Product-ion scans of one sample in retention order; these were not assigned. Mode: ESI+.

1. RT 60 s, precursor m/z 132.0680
#M/Z, Int.
50.0014, 59
51.0090, 100
52.0143, 6
53.0032, 3
60.9873, 4
63.0064, 4
74.9991, 10
77.0167, 5
78.0190, 5

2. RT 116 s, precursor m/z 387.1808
#M/Z, Int.
69.0234, 3
77.0301, 47
79.0452, 36
91.0430, 8
93.0590, 3
103.0422, 16
105.0579, 100
106.0615, 8

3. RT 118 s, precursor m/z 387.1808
#M/Z, Int.
51.0168, 9
57.0634, 4
65.0321, 3
69.0237, 4
77.0298, 81
78.0318, 5
79.0445, 50
91.0434, 8
93.0612, 5
103.0427, 26
104.0458, 4
105.0576, 100
106.0609, 13

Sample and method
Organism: Antarctic bacteria
Instrument: Agilent QTOF
Preparation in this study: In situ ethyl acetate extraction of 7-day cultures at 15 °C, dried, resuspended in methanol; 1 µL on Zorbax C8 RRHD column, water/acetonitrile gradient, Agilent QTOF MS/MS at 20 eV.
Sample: treatment: lipopolysaccharide (LPS); medium: YES
Dataset: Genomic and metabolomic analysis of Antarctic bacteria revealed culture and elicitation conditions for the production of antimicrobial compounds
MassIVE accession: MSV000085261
